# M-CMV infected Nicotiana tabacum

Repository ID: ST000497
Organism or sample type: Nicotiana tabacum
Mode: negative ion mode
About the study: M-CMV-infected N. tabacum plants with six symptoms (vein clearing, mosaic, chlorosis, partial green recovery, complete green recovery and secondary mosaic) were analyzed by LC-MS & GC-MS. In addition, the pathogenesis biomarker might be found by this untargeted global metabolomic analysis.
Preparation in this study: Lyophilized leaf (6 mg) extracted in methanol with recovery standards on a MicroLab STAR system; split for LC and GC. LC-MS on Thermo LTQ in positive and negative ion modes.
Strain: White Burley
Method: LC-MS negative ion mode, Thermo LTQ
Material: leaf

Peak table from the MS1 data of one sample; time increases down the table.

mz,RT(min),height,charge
269.1,2.94,1.0e4,1
470.0,2.94,5.9e3,1
330.1,2.94,5.7e3,-
702.3,2.96,3.0e4,1
681.1,2.99,1.6e4,1
370.2,3.01,6.8e3,1
220.1,3.02,6.2e3,1
215.1,3.04,5.8e3,1
403.2,3.05,7.7e3,-
686.3,3.09,1.1e4,1
385.2,3.09,7.4e3,1
702.2,3.10,9.1e3,1
387.1,3.14,5.9e3,1
486.2,3.17,2.6e4,-
328.0,3.17,8.0e3,1
242.1,3.18,3.8e5,1
244.0,3.18,3.4e5,1
486.9,3.18,5.3e4,-
485.0,3.18,3.1e4,-
488.8,3.18,3.0e4,1
484.2,3.18,2.5e4,-
509.0,3.18,8.0e3,1
226.2,3.19,1.5e4,-
229.2,3.22,7.0e3,1
698.4,3.24,1.4e4,1
365.2,3.24,5.4e3,1
535.2,3.26,9.7e3,1
381.2,3.27,8.7e3,1
417.3,3.31,1.1e4,1
521.2,3.31,5.5e3,1
417.3,3.37,3.2e4,1
449.2,3.45,2.0e4,1
519.1,3.50,5.6e3,1
484.2,3.51,6.4e4,1
486.2,3.52,2.4e4,1
299.2,3.54,2.7e4,1
144.2,3.54,5.6e3,-
431.3,3.59,2.3e4,1
299.2,3.60,8.5e3,-
228.2,3.64,5.4e3,-
431.3,3.65,5.0e4,1
215.2,3.65,6.6e3,-
821.3,3.66,1.2e5,1
481.3,3.71,7.9e3,1
291.3,3.77,1.4e4,1
587.4,3.77,8.7e3,1
517.4,3.78,9.3e3,1
349.3,3.79,6.5e3,1
325.3,3.81,2.8e4,1
835.4,3.82,1.1e5,1
357.1,3.84,9.0e3,1
357.3,3.85,7.5e3,1
805.3,3.89,1.7e4,1
445.3,3.92,5.8e3,1
481.2,3.94,5.9e3,1
413.2,3.95,1.1e4,1
357.2,3.96,1.2e4,1
601.5,3.96,7.1e3,1
289.2,3.98,2.1e4,1
291.2,4.02,2.3e4,1
242.2,4.07,5.9e4,1
365.3,4.07,6.5e3,1
335.3,4.09,9.3e3,1
158.1,4.15,1.6e6,1
805.4,4.15,7.5e4,1
204.1,4.15,1.2e4,1
327.2,4.16,7.0e5,1
157.2,4.16,1.7e5,-
654.9,4.16,3.7e4,1
363.1,4.16,1.0e4,1
155.4,4.16,1.0e4,-
410.9,4.16,7.0e3,1
349.3,4.17,1.1e4,1
275.2,4.19,3.0e4,1
143.1,4.21,6.2e3,-
203.1,4.22,7.6e3,-
333.3,4.24,5.8e4,1
273.2,4.25,1.2e4,1
403.3,4.25,7.0e3,1
325.2,4.27,6.8e3,1
329.3,4.28,1.9e4,1
335.3,4.28,7.7e3,1
835.4,4.28,5.4e3,1
83.1,4.35,6.5e3,1
273.1,4.35,6.5e3,1
368.2,4.38,1.6e4,1
329.3,4.40,5.5e5,1
659.0,4.40,2.6e4,1
351.3,4.40,7.9e3,1
413.0,4.40,5.8e3,1
681.3,4.40,5.4e3,1
803.4,4.42,8.2e4,1
327.3,4.44,8.0e3,-
474.1,4.45,6.9e3,1
317.4,4.45,6.1e3,-
329.3,4.46,8.4e4,1
353.2,4.46,7.3e3,1
456.4,4.50,8.7e3,1
311.2,4.53,1.2e4,1
319.3,4.53,6.1e3,-
327.3,4.54,8.6e3,1
321.3,4.54,7.4e3,1
329.3,4.56,1.6e4,1
325.3,4.56,6.4e3,1
349.3,4.56,3.8e4,1
331.3,4.56,6.8e3,-
370.3,4.60,7.2e3,1
309.2,4.66,1.9e4,1
157.1,4.70,1.5e4,-
508.1,4.70,5.4e3,-
333.3,4.73,3.2e4,1
715.1,4.73,1.2e4,1
293.2,4.75,2.3e5,1
587.0,4.75,1.4e4,1
377.0,4.75,1.1e4,1
329.3,4.75,5.4e3,-
309.3,4.76,1.8e4,-
331.3,4.78,1.1e4,-
315.2,4.79,6.6e3,1
508.1,4.84,1.7e4,1
311.3,4.84,1.5e4,1
510.2,4.84,1.1e4,1
299.2,4.85,8.2e3,1
287.3,4.88,7.3e3,1
311.3,4.89,1.6e4,1
483.1,4.89,1.1e4,1
310.4,4.89,7.1e3,-
197.1,4.89,5.3e3,-
349.4,4.90,6.1e3,1
315.2,4.91,5.4e4,1
307.3,4.93,8.4e3,1
291.3,4.94,5.3e3,-
309.3,4.95,3.5e4,-
263.2,4.95,6.4e3,-
351.3,4.96,5.5e3,1
265.2,4.97,1.2e4,1
190.2,4.98,4.1e5,1
189.5,4.98,1.1e5,-
188.4,4.98,1.4e4,-
291.3,4.99,1.8e4,1
226.2,4.99,1.1e4,-
323.3,5.00,1.4e4,1
699.1,5.00,6.6e3,1
171.2,5.01,1.0e4,-
333.3,5.01,2.8e4,1
309.3,5.02,2.0e4,1
315.3,5.03,3.5e4,1
250.2,5.03,5.6e3,-
292.1,5.04,1.0e4,-
329.4,5.04,5.5e3,1
311.3,5.05,3.6e4,1
491.5,5.05,1.2e4,1
337.2,5.05,9.2e3,1
427.3,5.05,7.1e3,1
317.4,5.05,2.2e4,-
277.2,5.05,9.6e3,1
444.2,5.05,5.8e3,-
430.2,5.06,8.4e3,1
447.3,5.09,3.4e4,1
396.1,5.09,1.3e4,1
267.3,5.09,9.5e3,1
483.2,5.09,6.9e3,1
380.4,5.09,5.4e3,-
315.3,5.09,4.5e4,-
335.4,5.09,3.8e4,1
437.3,5.09,5.6e3,1
367.3,5.11,1.8e4,1
269.3,5.11,8.8e3,-
365.3,5.11,6.7e3,1
194.2,5.12,5.9e3,1
293.3,5.13,1.5e5,1
291.3,5.13,7.9e4,1
323.4,5.13,9.8e3,1
373.3,5.13,5.4e3,-
313.3,5.13,8.2e4,1
315.3,5.13,4.8e4,-
277.2,5.14,1.4e4,1
309.3,5.14,1.3e4,-
619.1,5.14,6.2e3,1
317.4,5.16,1.9e4,-
607.2,5.16,2.6e4,1
249.2,5.16,5.4e3,-
315.3,5.18,6.9e4,1
301.3,5.19,7.1e3,1
321.3,5.20,3.8e4,1
263.3,5.20,1.4e4,-
295.3,5.21,1.2e5,-
293.3,5.21,7.4e4,1
413.0,5.21,1.5e4,-
635.2,5.21,9.0e3,1
456.8,5.21,2.8e4,-
815.7,5.21,2.4e4,-
343.3,5.21,9.1e3,1
579.2,5.21,8.5e3,-
775.6,5.21,6.3e3,1
277.4,5.21,5.7e3,1
633.1,5.22,2.2e4,1
817.6,5.22,1.3e4,-
649.2,5.22,5.3e3,1
341.4,5.23,9.0e3,1
